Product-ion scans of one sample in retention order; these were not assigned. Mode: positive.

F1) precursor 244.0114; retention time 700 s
m=54.9110 h=41
m=56.9361 h=23
m=72.9970 h=20
m=83.0560 h=21
m=95.1121 h=23
m=99.0540 h=64
m=107.0060 h=23
m=114.0271 h=20
m=133.0931 h=23
m=134.9840 h=23
m=145.0621 h=84
m=159.0880 h=21
m=160.9520 h=26
m=163.0640 h=65
m=171.1580 h=21
m=184.9901 h=22
m=189.0391 h=100
m=199.0500 h=23
m=204.0820 h=52
m=217.0361 h=48
m=221.9661 h=22
m=227.1400 h=40

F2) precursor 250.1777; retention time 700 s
m=56.8950 h=52
m=58.9560 h=98
m=60.0030 h=26
m=68.9281 h=10
m=82.8990 h=13
m=98.9280 h=24
m=101.0491 h=34
m=136.1021 h=12
m=139.9581 h=13
m=145.0251 h=11
m=148.9580 h=27
m=149.9280 h=25
m=151.1511 h=20
m=190.8850 h=21
m=192.9800 h=12
m=196.1090 h=43
m=209.1150 h=13
m=217.2780 h=10
m=223.9760 h=45
m=233.7590 h=13
m=234.0870 h=28
m=235.2361 h=100

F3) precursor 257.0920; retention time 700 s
m=54.9540 h=33
m=57.0190 h=100
m=71.0950 h=35
m=81.0730 h=57
m=83.0681 h=33
m=85.0870 h=39
m=95.1140 h=46
m=97.0150 h=48
m=108.0250 h=85
m=109.1020 h=62
m=121.0220 h=44
m=123.0490 h=39
m=135.9790 h=76
m=141.0150 h=28
m=141.9561 h=42
m=172.9801 h=28
m=183.0570 h=29
m=197.1021 h=64
m=199.1050 h=43
m=211.1000 h=53
m=215.0200 h=36
m=239.1350 h=71

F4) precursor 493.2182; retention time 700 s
m=68.9911 h=21
m=85.0730 h=6
m=110.9300 h=8
m=118.1511 h=5
m=119.0760 h=100
m=123.0450 h=8
m=129.0200 h=20
m=133.0730 h=18
m=134.0270 h=8
m=135.0691 h=24
m=147.1380 h=23
m=149.0721 h=5
m=150.0270 h=10
m=180.2010 h=11
m=196.0470 h=7
m=279.1320 h=13
m=281.1640 h=9
m=401.2081 h=4
m=430.0600 h=7
m=430.4770 h=5
m=475.0230 h=6
m=476.2580 h=9

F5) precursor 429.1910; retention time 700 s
m=69.0460 h=5
m=72.9740 h=7
m=80.9591 h=8
m=91.0910 h=6
m=92.0940 h=3
m=98.9290 h=7
m=110.9730 h=3
m=118.1040 h=3
m=119.1141 h=34
m=123.1601 h=14
m=133.0551 h=100
m=134.0421 h=62
m=135.0091 h=10
m=139.1401 h=3
m=148.9750 h=6
m=166.9681 h=3
m=216.0790 h=56
m=279.1380 h=4
m=342.1050 h=5
m=359.1280 h=9
m=360.1300 h=20
m=413.0580 h=3

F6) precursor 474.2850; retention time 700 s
m=60.0040 h=40
m=60.9430 h=6
m=107.0331 h=3
m=119.1160 h=100
m=120.0471 h=20
m=121.0760 h=3
m=123.0741 h=10
m=133.0730 h=9
m=135.0921 h=11
m=136.0300 h=11
m=165.0361 h=3
m=172.0890 h=5
m=194.9971 h=3
m=216.0800 h=3
m=284.7251 h=3
m=306.0370 h=3
m=346.1041 h=3
m=414.9771 h=3
m=416.1980 h=6
m=439.4101 h=5
m=457.1350 h=3
m=458.2960 h=3

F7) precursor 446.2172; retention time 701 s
m=69.0261 h=4
m=72.9831 h=5
m=83.0190 h=2
m=91.0230 h=5
m=99.0721 h=23
m=107.1020 h=2
m=111.0170 h=2
m=119.0331 h=100
m=129.0950 h=4
m=133.0970 h=4
m=135.1091 h=32
m=147.0591 h=5
m=149.0101 h=5
m=167.0200 h=2
m=168.0230 h=2
m=203.1221 h=2
m=281.1411 h=5
m=341.9690 h=2
m=358.9800 h=5
m=360.0910 h=14
m=415.2961 h=4
m=446.2111 h=4

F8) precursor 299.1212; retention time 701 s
m=54.9430 h=6
m=56.9540 h=12
m=68.9430 h=10
m=80.9921 h=7
m=83.0790 h=7
m=85.0891 h=7
m=95.0280 h=7
m=117.0911 h=8
m=119.0840 h=5
m=123.1000 h=7
m=133.0361 h=24
m=134.0750 h=16
m=135.1300 h=25
m=164.9960 h=12
m=195.1771 h=5
m=225.0000 h=5
m=228.9890 h=8
m=239.1451 h=10
m=256.9940 h=6
m=281.0400 h=100
m=282.9840 h=11
m=285.0680 h=7

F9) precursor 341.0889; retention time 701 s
m=54.9500 h=18
m=56.9490 h=3
m=73.0480 h=80
m=74.9921 h=3
m=81.0380 h=6
m=84.9180 h=3
m=91.0880 h=72
m=95.0111 h=3
m=99.0550 h=100
m=121.1091 h=3
m=123.0570 h=7
m=133.0520 h=13
m=161.1230 h=3
m=165.0091 h=6
m=177.0220 h=44
m=187.0560 h=3
m=193.1630 h=3
m=209.2400 h=3
m=269.1291 h=3
m=285.2631 h=4
m=323.1040 h=7
m=325.0520 h=31

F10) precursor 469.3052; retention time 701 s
m=58.9140 h=5
m=87.0600 h=7
m=102.0780 h=13
m=123.1370 h=7
m=128.0351 h=7
m=133.1640 h=6
m=142.0560 h=10
m=169.1400 h=6
m=184.1380 h=100
m=202.0661 h=8
m=227.1600 h=5
m=284.1470 h=4
m=324.2450 h=5
m=366.1650 h=4
m=370.1790 h=28
m=381.0620 h=11
m=392.0131 h=4
m=410.1660 h=5
m=417.1250 h=8
m=424.0230 h=6
m=452.1530 h=7
m=453.0521 h=5

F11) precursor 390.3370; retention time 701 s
m=57.0821 h=10
m=71.0770 h=13
m=81.0141 h=2
m=83.9591 h=1
m=102.1050 h=1
m=123.1270 h=7
m=143.0880 h=5
m=145.0850 h=1
m=149.0220 h=100
m=158.9940 h=2
m=166.9850 h=8
m=177.0810 h=1
m=184.2060 h=4
m=202.1000 h=6
m=207.0490 h=1
m=216.1080 h=5
m=245.0820 h=1
m=250.1291 h=1
m=291.2070 h=2
m=373.2141 h=1

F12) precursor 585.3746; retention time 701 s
m=84.1160 h=19
m=88.9890 h=13
m=102.0721 h=69
m=121.0710 h=15
m=123.0560 h=57
m=171.1431 h=28
m=184.1630 h=64
m=201.9530 h=59
m=216.1510 h=100
m=242.1440 h=15
m=255.2270 h=14
m=284.0530 h=48
m=297.9040 h=13
m=341.1861 h=15
m=344.2691 h=13
m=371.1121 h=31
m=385.2740 h=21
m=437.0840 h=73
m=485.1830 h=21
m=485.5210 h=16
m=507.2910 h=14
m=567.2280 h=28

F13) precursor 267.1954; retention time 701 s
m=56.9331 h=93
m=57.9270 h=36
m=58.9420 h=42
m=82.9771 h=60
m=95.0670 h=42
m=95.9210 h=33
m=97.0870 h=48
m=100.0871 h=38
m=106.9201 h=34
m=108.1260 h=35
m=109.0271 h=40
m=109.9760 h=57
m=110.9710 h=51
m=133.0320 h=40
m=167.9570 h=33
m=177.1650 h=100
m=195.0820 h=35
m=208.2410 h=75
m=211.1120 h=34
m=223.1811 h=46
m=249.8660 h=60
m=250.1890 h=67

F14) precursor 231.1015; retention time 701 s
m=56.9071 h=31
m=57.9341 h=20
m=68.9380 h=17
m=101.0790 h=12
m=109.0921 h=22
m=119.0110 h=16
m=121.0690 h=16
m=123.0560 h=13
m=129.0200 h=12
m=133.1600 h=20
m=147.0150 h=18
m=149.0611 h=14
m=157.0181 h=20
m=161.1750 h=15
m=170.1270 h=12
m=171.1411 h=18
m=175.1590 h=28
m=185.1240 h=100
m=189.1410 h=25
m=203.1180 h=31
m=213.2070 h=14
m=216.0950 h=14

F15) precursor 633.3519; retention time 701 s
m=100.0631 h=10
m=123.0931 h=43
m=136.0441 h=26
m=142.0330 h=16
m=184.0420 h=14
m=201.9931 h=40
m=216.0820 h=100
m=218.9640 h=10
m=225.1701 h=14
m=245.1610 h=11
m=255.1241 h=11
m=283.0790 h=10
m=298.2120 h=16
m=383.2670 h=19
m=385.1400 h=14
m=419.1411 h=91
m=437.0191 h=10
m=441.2731 h=9
m=453.1300 h=27
m=516.9610 h=9
m=573.2920 h=9
m=597.3311 h=15

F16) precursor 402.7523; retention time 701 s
m=81.0031 h=29
m=84.1120 h=38
m=98.9051 h=36
m=123.0691 h=77
m=142.9880 h=46
m=144.9930 h=28
m=150.0890 h=22
m=156.1250 h=23
m=166.9911 h=24
m=202.0040 h=94
m=216.1310 h=44
m=221.0590 h=25
m=222.0851 h=73
m=224.9930 h=62
m=225.9660 h=100
m=238.9730 h=27
m=240.1540 h=57
m=284.6940 h=30
m=295.9220 h=52
m=296.2901 h=30
m=299.0871 h=28
m=300.0811 h=47

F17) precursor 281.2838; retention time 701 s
m=55.0271 h=7
m=56.9471 h=23
m=61.0121 h=16
m=68.9830 h=36
m=71.0521 h=3
m=73.0270 h=5
m=81.0511 h=7
m=82.9971 h=16
m=84.9751 h=16
m=87.0410 h=3
m=91.0620 h=12
m=99.0831 h=4
m=107.1271 h=62
m=109.0810 h=2
m=111.0340 h=11
m=117.0450 h=2
m=119.0871 h=9
m=129.0170 h=7
m=133.1140 h=2
m=135.0891 h=100
m=147.0110 h=4
m=267.0190 h=4

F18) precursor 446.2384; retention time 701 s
m=56.9881 h=3
m=68.9030 h=4
m=70.9960 h=4
m=73.0150 h=4
m=81.0010 h=2
m=85.0990 h=6
m=91.0070 h=5
m=99.1020 h=6
m=111.1131 h=2
m=119.0800 h=27
m=120.0710 h=13
m=129.0110 h=4
m=133.0220 h=100
m=135.0851 h=8
m=136.0491 h=5
m=149.0120 h=18
m=151.0860 h=4
m=166.9131 h=3
m=279.1150 h=4
m=343.0081 h=3
m=358.9780 h=3
m=360.9620 h=13

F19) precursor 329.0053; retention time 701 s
m=56.9960 h=13
m=73.9400 h=15
m=81.0950 h=20
m=84.9881 h=18
m=91.0770 h=100
m=95.0651 h=15
m=99.0010 h=62
m=109.0720 h=11
m=110.9510 h=12
m=115.1060 h=54
m=123.0960 h=76
m=137.0681 h=13
m=148.9460 h=43
m=190.0740 h=14
m=221.0731 h=23
m=222.8580 h=14
m=223.1920 h=16
m=227.0710 h=12
m=239.1480 h=11
m=241.0251 h=30
m=249.1660 h=12
m=277.1640 h=15

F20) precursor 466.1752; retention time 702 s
m=68.9460 h=3
m=101.0350 h=1
m=119.1540 h=15
m=123.1031 h=4
m=135.0790 h=4
m=141.0471 h=3
m=151.9200 h=2
m=152.8921 h=4
m=168.9140 h=4
m=178.9631 h=2
m=197.0671 h=2
m=202.0191 h=2
m=304.8960 h=1
m=336.9991 h=20
m=360.9950 h=2
m=363.0280 h=3
m=393.1070 h=100
m=394.0870 h=1
m=405.1530 h=2
m=433.2520 h=3
m=448.1731 h=2
m=449.1451 h=13

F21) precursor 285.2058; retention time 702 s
m=54.9010 h=51
m=57.0420 h=47
m=67.0001 h=81
m=68.8920 h=29
m=81.0100 h=46
m=84.0140 h=73
m=84.9700 h=100
m=88.0141 h=37
m=99.0320 h=87
m=109.0541 h=34
m=120.9790 h=31
m=142.0730 h=78
m=143.1770 h=80
m=144.0750 h=52
m=149.0090 h=28
m=159.8840 h=71
m=202.2460 h=30
m=225.1151 h=37
m=229.1000 h=36
m=267.0490 h=40
m=268.9261 h=68
m=270.8460 h=44

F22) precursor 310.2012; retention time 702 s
m=57.0861 h=27
m=58.9490 h=66
m=59.9180 h=10
m=68.9751 h=9
m=84.9991 h=12
m=88.0160 h=11
m=90.9650 h=10
m=97.1360 h=14
m=101.0551 h=100
m=102.1320 h=14
m=107.1150 h=10
m=121.1190 h=8
m=123.0070 h=34
m=123.8740 h=10
m=130.9700 h=8
m=144.9840 h=9
m=173.1370 h=7
m=249.1160 h=9
m=250.2570 h=18
m=265.2001 h=28
m=292.3230 h=15
m=310.2040 h=77

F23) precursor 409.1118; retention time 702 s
m=82.9900 h=5
m=102.0620 h=6
m=122.9970 h=14
m=133.0970 h=11
m=201.1470 h=6
m=201.8980 h=5
m=205.0590 h=8
m=211.0431 h=8
m=228.9960 h=100
m=231.0230 h=7
m=245.0510 h=10
m=256.9460 h=5
m=270.9810 h=98
m=288.9221 h=8
m=292.8881 h=6
m=306.9510 h=5
m=335.0180 h=7
m=341.1330 h=6
m=349.1320 h=10
m=353.0150 h=17
m=363.0221 h=5
m=391.0511 h=10

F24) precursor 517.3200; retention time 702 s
m=86.1080 h=2
m=101.0800 h=2
m=102.1370 h=100
m=103.1311 h=33
m=119.0850 h=28
m=120.0290 h=11
m=123.1480 h=5
m=135.0661 h=3
m=202.0260 h=6
m=216.1740 h=3
m=220.9320 h=3
m=224.9881 h=4
m=239.0040 h=5
m=281.2170 h=2
m=284.1481 h=2
m=284.8620 h=7
m=384.7071 h=3
m=385.2231 h=2
m=416.2121 h=4
m=450.4601 h=2
m=469.0110 h=2
m=471.1790 h=3

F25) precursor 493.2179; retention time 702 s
m=68.9571 h=5
m=80.0401 h=100
m=84.0271 h=5
m=102.1370 h=11
m=118.0510 h=5
m=119.0561 h=78
m=120.0011 h=14
m=122.9790 h=11
m=134.0650 h=5
m=135.0210 h=21
m=145.0521 h=7
m=147.0351 h=8
m=184.0610 h=19
m=201.9960 h=17
m=223.0951 h=7
m=245.9390 h=5
m=267.0960 h=6
m=285.0150 h=10
m=334.6781 h=11
m=427.2240 h=7
m=476.6940 h=5
m=486.2050 h=8

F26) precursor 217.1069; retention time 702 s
m=77.0171 h=20
m=91.0490 h=1
m=95.0841 h=100
m=104.9930 h=14
m=121.0640 h=1
m=135.0541 h=1
m=140.9691 h=31
m=145.0800 h=1
m=159.0461 h=1
m=161.1040 h=1
m=163.0421 h=1
m=173.0581 h=1
m=177.0871 h=2
m=191.0940 h=1
m=203.0410 h=1

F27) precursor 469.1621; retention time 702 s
m=58.9450 h=7
m=72.0040 h=4
m=83.0710 h=5
m=102.0931 h=8
m=115.1431 h=4
m=123.0960 h=18
m=133.1061 h=10
m=143.1660 h=8
m=171.1770 h=4
m=175.0951 h=4
m=184.1691 h=100
m=202.1010 h=7
m=285.1990 h=4
m=293.2640 h=4
m=299.3300 h=6
m=319.2100 h=12
m=320.3260 h=4
m=370.1910 h=35
m=397.8000 h=4
m=399.1250 h=6
m=417.2491 h=4
m=453.4980 h=7

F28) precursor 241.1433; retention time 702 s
m=54.9650 h=56
m=56.9530 h=100
m=66.9920 h=28
m=69.0120 h=51
m=83.1040 h=32
m=90.9921 h=21
m=95.0410 h=36
m=97.0730 h=38
m=104.9161 h=26
m=106.9981 h=24
m=120.9621 h=65
m=123.0290 h=22
m=135.0900 h=40
m=141.0070 h=24
m=156.9640 h=26
m=159.1441 h=25
m=171.0430 h=22
m=184.9651 h=28
m=197.0080 h=22
m=199.1441 h=32
m=213.1421 h=21
m=223.0450 h=95

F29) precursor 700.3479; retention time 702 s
m=149.0190 h=42
m=166.9190 h=32
m=221.0780 h=71
m=221.7610 h=22
m=223.0100 h=23
m=224.9880 h=100
m=227.0491 h=50
m=239.0000 h=90
m=240.0650 h=32
m=241.0090 h=44
m=268.2160 h=33
m=285.9680 h=51
m=286.2820 h=37
m=295.1430 h=41
m=296.9850 h=27
m=298.8730 h=37
m=299.2501 h=22
m=300.1080 h=22
m=301.0630 h=29
m=368.9371 h=17
m=370.2831 h=15
m=371.0760 h=27

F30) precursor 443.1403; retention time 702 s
m=56.9570 h=7
m=70.9960 h=12
m=72.9680 h=2
m=81.0800 h=2
m=97.1310 h=1
m=119.1500 h=2
m=121.1360 h=7
m=133.1251 h=1
m=139.1371 h=14
m=148.8891 h=5
m=157.0990 h=1
m=167.0320 h=3
m=185.0860 h=28
m=203.1351 h=100
m=203.8021 h=2
m=221.1220 h=6
m=222.1610 h=4
m=239.0410 h=7
m=240.0410 h=9
m=299.8450 h=1
m=300.2060 h=1
m=315.2610 h=2

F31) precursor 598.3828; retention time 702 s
m=102.0890 h=65
m=119.0190 h=61
m=122.9900 h=77
m=132.9271 h=52
m=184.0781 h=100
m=202.1261 h=50
m=216.1771 h=40
m=246.2620 h=36
m=291.2080 h=33
m=354.3810 h=32
m=367.3911 h=33
m=384.8181 h=55
m=406.6910 h=44
m=427.1460 h=35
m=463.7310 h=40
m=464.2460 h=48
m=476.7370 h=40
m=498.2990 h=37
m=558.0690 h=53
m=562.7220 h=33
m=570.3561 h=32
m=580.2320 h=39

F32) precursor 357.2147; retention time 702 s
m=54.9701 h=6
m=81.0580 h=2
m=99.0910 h=100
m=135.1040 h=2
m=161.1230 h=6
m=191.1200 h=26
m=225.0530 h=6
m=269.1380 h=13
m=281.2720 h=1

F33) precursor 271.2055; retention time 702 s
m=54.9460 h=12
m=57.0381 h=37
m=81.0660 h=18
m=84.9551 h=10
m=88.0620 h=21
m=95.0930 h=16
m=97.0821 h=8
m=98.9620 h=8
m=109.1000 h=10
m=121.0750 h=10
m=130.1181 h=19
m=141.9750 h=25
m=145.0920 h=11
m=147.1220 h=14
m=159.0591 h=56
m=187.0540 h=10
m=197.1290 h=19
m=201.1641 h=11
m=215.1470 h=21
m=229.1380 h=26
m=253.1420 h=19
m=271.2021 h=100

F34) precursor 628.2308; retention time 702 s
m=100.9190 h=90
m=167.0290 h=27
m=214.2001 h=37
m=221.1580 h=49
m=221.9941 h=27
m=223.0240 h=81
m=224.9871 h=77
m=226.0791 h=46
m=227.0501 h=100
m=239.0950 h=30
m=239.9530 h=35
m=241.0960 h=53
m=297.1410 h=35
m=298.9460 h=39
m=300.9881 h=60
m=321.1111 h=37
m=354.9371 h=61
m=360.9131 h=30
m=373.0980 h=28
m=460.6831 h=28
m=465.9001 h=34
m=611.2400 h=34

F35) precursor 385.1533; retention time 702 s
m=57.0130 h=27
m=71.0620 h=23
m=111.0630 h=48
m=123.0960 h=55
m=129.0310 h=100
m=143.0571 h=28
m=147.0350 h=55
m=166.9690 h=18
m=184.1311 h=18
m=202.1050 h=73
m=203.1410 h=19
m=216.1091 h=40
m=225.9870 h=24
m=226.9750 h=42
m=228.1141 h=35
m=241.1080 h=27
m=242.0310 h=21
m=243.1360 h=22
m=284.9130 h=48
m=300.0050 h=20
m=354.9810 h=20
m=370.1991 h=18

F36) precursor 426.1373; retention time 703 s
m=56.9801 h=9
m=67.0331 h=1
m=69.0111 h=2
m=71.0660 h=13
m=81.0831 h=4
m=83.0800 h=1
m=92.9730 h=1
m=95.0531 h=2
m=97.1340 h=3
m=107.0851 h=1
m=111.1350 h=2
m=119.1030 h=1
m=121.0701 h=13
m=123.0380 h=2
m=131.0710 h=1
m=133.0681 h=8
m=139.0291 h=31
m=149.0081 h=3
m=157.0870 h=3
m=167.0230 h=2
m=185.1171 h=30
m=203.1030 h=100

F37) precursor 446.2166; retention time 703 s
m=56.9511 h=5
m=68.9841 h=3
m=71.0831 h=3
m=73.0410 h=5
m=85.0900 h=4
m=91.0880 h=4
m=99.0380 h=7
m=119.0971 h=25
m=120.1270 h=15
m=129.0500 h=2
m=133.0871 h=100
m=135.1200 h=6
m=136.0380 h=4
m=147.0411 h=2
m=148.9361 h=20
m=151.0280 h=3
m=167.0021 h=4
m=279.1060 h=4
m=297.0630 h=2
m=343.0650 h=2
m=361.0000 h=15
m=416.2510 h=2

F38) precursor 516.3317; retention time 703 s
m=86.0930 h=2
m=102.1040 h=100
m=103.0930 h=28
m=119.0490 h=23
m=120.1100 h=9
m=123.1400 h=5
m=135.0650 h=5
m=136.0731 h=2
m=202.1870 h=4
m=216.1431 h=4
m=221.0600 h=3
m=224.9940 h=3
m=239.0200 h=5
m=284.1160 h=1
m=285.1111 h=5
m=385.0820 h=2
m=416.3080 h=4
m=425.6960 h=1
m=445.7300 h=2
m=469.1641 h=1
m=471.0460 h=1
m=485.3410 h=2

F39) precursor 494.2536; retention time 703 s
m=68.9601 h=9
m=79.9741 h=100
m=102.0281 h=15
m=119.1161 h=65
m=120.1130 h=29
m=123.0930 h=20
m=129.0670 h=11
m=132.9640 h=9
m=135.1450 h=27
m=166.1850 h=9
m=179.0950 h=8
m=184.1111 h=10
m=202.0831 h=21
m=233.9820 h=8
m=251.1851 h=9
m=285.0840 h=9
m=327.0180 h=7
m=335.2250 h=13
m=406.9930 h=8
m=434.2500 h=7
m=477.2420 h=7
m=494.2581 h=82

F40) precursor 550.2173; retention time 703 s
m=149.0710 h=26
m=166.8891 h=25
m=221.0580 h=42
m=222.0240 h=86
m=222.9460 h=74
m=224.0221 h=42
m=225.0630 h=75
m=225.9650 h=56
m=227.1370 h=70
m=228.2200 h=25
m=239.0801 h=49
m=240.0490 h=68
m=241.0610 h=100
m=242.0910 h=44
m=298.0751 h=39
m=300.2220 h=26
m=301.0580 h=37
m=301.9731 h=30
m=356.0750 h=21
m=370.1771 h=23
m=372.1721 h=48
m=535.2820 h=36

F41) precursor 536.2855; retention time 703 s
m=72.9350 h=6
m=104.0680 h=6
m=119.0350 h=3
m=122.1251 h=33
m=123.1451 h=7
m=149.0070 h=19
m=167.0300 h=11
m=183.9460 h=4
m=202.1090 h=4
m=221.1100 h=5
m=223.1120 h=8
m=239.2220 h=3
m=281.0780 h=15
m=282.9671 h=3
m=299.0170 h=100
m=341.0010 h=3
m=344.9060 h=12
m=358.9220 h=15
m=415.1031 h=34
m=465.0070 h=4
m=503.1340 h=6
m=518.2780 h=3

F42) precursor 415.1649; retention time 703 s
m=71.0350 h=1
m=108.1150 h=1
m=118.9620 h=100
m=127.1510 h=2
m=129.0370 h=4
m=135.1100 h=40
m=147.0170 h=2
m=151.0551 h=2

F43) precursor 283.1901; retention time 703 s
m=54.9590 h=11
m=56.9540 h=1
m=88.0500 h=40
m=107.1231 h=1
m=119.0721 h=3
m=135.0390 h=1
m=142.0461 h=100

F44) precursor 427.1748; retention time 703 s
m=56.9891 h=9
m=69.0160 h=2
m=71.0421 h=15
m=81.0981 h=3
m=93.0730 h=1
m=95.0450 h=1
m=97.1180 h=3
m=111.1210 h=2
m=121.0701 h=12
m=123.0920 h=1
m=133.1390 h=5
m=139.1190 h=29
m=149.0700 h=3
m=157.0031 h=2
m=167.0720 h=2
m=185.0941 h=26
m=202.1900 h=2
m=203.0650 h=100
m=203.8251 h=2

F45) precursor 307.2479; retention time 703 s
m=56.9300 h=28
m=58.9771 h=46
m=68.9401 h=15
m=94.9930 h=11
m=99.1071 h=15
m=107.0720 h=12
m=111.1050 h=13
m=120.9891 h=100
m=123.0671 h=25
m=125.0911 h=12
m=135.0281 h=19
m=149.0901 h=18
m=163.0360 h=11
m=213.0750 h=39
m=219.0531 h=10
m=233.2641 h=14
m=247.0071 h=10
m=248.9500 h=10
m=261.1891 h=15
m=271.2281 h=12
m=288.8000 h=10
m=289.1750 h=15

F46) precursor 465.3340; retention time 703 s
m=73.0440 h=23
m=90.9290 h=31
m=119.1610 h=30
m=122.9930 h=41
m=133.0130 h=100
m=134.0401 h=24
m=167.0170 h=22
m=184.1141 h=25
m=234.0740 h=20
m=239.2040 h=21
m=301.2791 h=23
m=337.3851 h=22
m=360.2230 h=41
m=360.9561 h=50
m=361.4380 h=26
m=361.9400 h=99
m=385.2391 h=37
m=406.3390 h=21
m=419.0510 h=32
m=430.2410 h=28
m=432.0670 h=62
m=442.3720 h=27

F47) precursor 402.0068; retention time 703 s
m=54.9290 h=3
m=73.0720 h=9
m=90.0620 h=2
m=91.0810 h=8
m=98.9901 h=66
m=105.0670 h=2
m=119.0560 h=2
m=123.1600 h=3
m=148.9740 h=20
m=167.0560 h=17
m=202.1140 h=4
m=221.0910 h=43
m=223.1010 h=2
m=225.0331 h=100
m=227.0361 h=13
m=228.9470 h=2
m=239.0791 h=57
m=280.9920 h=5
m=284.8710 h=2
m=295.1161 h=57
m=299.0290 h=24
m=313.1980 h=17

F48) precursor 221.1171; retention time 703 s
m=54.8920 h=3
m=57.0070 h=11
m=57.9620 h=3
m=73.0660 h=100
m=74.0171 h=64
m=74.9700 h=5
m=86.9680 h=8
m=91.0320 h=93
m=92.0730 h=77
m=95.0971 h=8
m=96.0021 h=4
m=133.9840 h=6
m=137.0080 h=5
m=138.1020 h=5
m=166.0571 h=10
m=176.1260 h=4
m=179.0800 h=7
m=180.1410 h=13
m=194.1960 h=3
m=204.1081 h=13
m=206.9950 h=4
m=207.9360 h=6

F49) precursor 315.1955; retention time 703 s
m=54.9030 h=51
m=56.9751 h=38
m=68.9500 h=18
m=71.0760 h=25
m=81.0080 h=41
m=91.0080 h=68
m=92.0210 h=26
m=93.0811 h=21
m=97.0830 h=37
m=102.0840 h=20
m=121.0350 h=42
m=133.0960 h=18
m=139.1380 h=100
m=149.0620 h=59
m=149.9160 h=18
m=185.1891 h=26
m=187.0950 h=41
m=203.1561 h=100
m=225.1160 h=33
m=226.1400 h=42
m=227.0831 h=35
m=255.1351 h=18

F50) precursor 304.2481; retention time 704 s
m=58.0471 h=7
m=69.0281 h=40
m=81.0111 h=7
m=83.0281 h=5
m=84.9760 h=4
m=90.9031 h=13
m=99.0910 h=14
m=111.1140 h=100
m=113.0331 h=33
m=123.0891 h=6
m=124.8980 h=5
m=145.0211 h=4
m=182.1040 h=8
m=199.1250 h=9
m=202.2100 h=5
m=212.0430 h=5
m=215.0790 h=7
m=244.1671 h=6
m=251.1021 h=4
m=258.0030 h=6
m=262.9690 h=4
m=286.2320 h=9

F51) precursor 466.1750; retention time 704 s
m=119.0860 h=36
m=123.1220 h=99
m=135.0841 h=31
m=192.1561 h=19
m=193.0141 h=18
m=210.2091 h=19
m=253.0381 h=21
m=275.1650 h=25
m=307.2881 h=21
m=334.6530 h=19
m=335.2421 h=30
m=337.1021 h=41
m=338.0221 h=18
m=346.9380 h=29
m=359.2830 h=18
m=393.1941 h=36
m=394.0000 h=100
m=411.0340 h=46
m=414.2360 h=33
m=435.3181 h=20
m=449.2780 h=35
m=449.9741 h=36

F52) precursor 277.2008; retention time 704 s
m=57.0490 h=48
m=81.0320 h=18
m=95.0790 h=12
m=99.0700 h=12
m=109.0780 h=11
m=133.0031 h=72
m=137.0680 h=14
m=149.0040 h=11
m=157.0540 h=25
m=159.0260 h=20
m=161.1150 h=20
m=165.0070 h=38
m=171.0730 h=35
m=175.0880 h=12
m=177.0911 h=11
m=179.0280 h=18
m=183.1361 h=11
m=203.2230 h=12
m=221.0500 h=56
m=231.1830 h=11
m=235.1830 h=100
m=259.0420 h=11

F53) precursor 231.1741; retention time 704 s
m=56.9201 h=13
m=57.9720 h=22
m=69.0760 h=13
m=95.0210 h=17
m=97.1320 h=10
m=100.9700 h=10
m=107.0540 h=21
m=109.0410 h=10
m=121.1310 h=12
m=123.0960 h=11
m=133.0850 h=15
m=135.1601 h=11
m=149.0321 h=14
m=157.0230 h=15
m=158.9700 h=11
m=161.0621 h=21
m=171.0710 h=30
m=173.1420 h=12
m=175.0630 h=11
m=185.0960 h=100
m=189.1510 h=26
m=213.0960 h=31

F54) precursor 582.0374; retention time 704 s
m=101.9580 h=57
m=122.9320 h=58
m=147.1080 h=62
m=164.8740 h=87
m=197.2471 h=71
m=216.0760 h=72
m=219.9090 h=56
m=224.8811 h=94
m=250.9451 h=97
m=266.9321 h=75
m=293.1200 h=68
m=342.0641 h=57
m=388.4431 h=66
m=398.2780 h=71
m=407.1550 h=60
m=465.9940 h=56
m=468.1800 h=75
m=488.5380 h=58
m=497.3751 h=60
m=550.9250 h=62
m=564.4510 h=100
m=577.3071 h=77

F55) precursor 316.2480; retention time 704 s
m=54.9521 h=6
m=57.0500 h=8
m=69.0100 h=4
m=71.0271 h=4
m=81.0761 h=7
m=83.0590 h=4
m=84.1170 h=5
m=85.0690 h=15
m=102.1240 h=45
m=115.0220 h=3
m=123.0820 h=15
m=128.0661 h=4
m=139.0860 h=3
m=140.1000 h=4
m=150.0520 h=3
m=158.9171 h=13
m=176.1171 h=24
m=184.1850 h=5
m=188.0771 h=4
m=216.1461 h=100
m=227.0500 h=4
m=260.1071 h=6

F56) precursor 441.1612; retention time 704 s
m=99.0440 h=13
m=119.1320 h=100
m=120.1240 h=2
m=123.0101 h=1
m=133.0920 h=3
m=135.1070 h=2
m=352.0360 h=5

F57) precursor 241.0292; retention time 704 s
m=54.9790 h=40
m=57.0000 h=88
m=68.9650 h=100
m=73.0551 h=25
m=81.0700 h=48
m=82.9760 h=49
m=84.9501 h=32
m=93.0970 h=29
m=95.0751 h=52
m=97.0070 h=43
m=105.0880 h=59
m=107.0590 h=32
m=111.0280 h=51
m=114.0051 h=23
m=120.9821 h=67
m=157.0040 h=26
m=169.1400 h=23
m=180.8770 h=25
m=185.1040 h=43
m=199.1230 h=24
m=213.1340 h=37
m=223.0860 h=99

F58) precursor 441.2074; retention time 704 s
m=58.9191 h=5
m=84.9660 h=3
m=99.0630 h=10
m=100.1290 h=7
m=102.0171 h=10
m=116.9710 h=3
m=119.0830 h=100
m=120.0540 h=57
m=123.1601 h=12
m=143.1000 h=3
m=184.0530 h=6
m=202.0250 h=7
m=216.1290 h=16
m=217.0440 h=6
m=228.2381 h=4
m=234.2031 h=4
m=241.9350 h=4
m=250.0290 h=3
m=285.1641 h=4
m=301.3411 h=4
m=335.3330 h=13
m=353.0350 h=6

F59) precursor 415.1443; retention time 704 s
m=71.0030 h=1
m=118.1210 h=15
m=118.8470 h=100
m=129.1151 h=3
m=133.1620 h=22
m=135.0941 h=36
m=147.0710 h=2
m=151.0370 h=2

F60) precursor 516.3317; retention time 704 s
m=61.9590 h=25
m=85.0750 h=8
m=86.0240 h=15
m=102.0680 h=100
m=104.0831 h=31
m=119.0861 h=44
m=120.0881 h=11
m=121.0290 h=4
m=123.0771 h=4
m=135.0170 h=10
m=184.0231 h=5
m=212.1890 h=4
m=220.9491 h=4
m=234.8991 h=4
m=239.0340 h=7
m=239.9931 h=6
m=312.2720 h=4
m=409.8070 h=4
m=417.2301 h=6
m=427.1271 h=6
m=469.9901 h=5
m=472.1890 h=6

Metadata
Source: Homo sapiens
Acquired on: Orbitrap Eclipse
Method: MS/MS in quadrupole linear ion trap
Material: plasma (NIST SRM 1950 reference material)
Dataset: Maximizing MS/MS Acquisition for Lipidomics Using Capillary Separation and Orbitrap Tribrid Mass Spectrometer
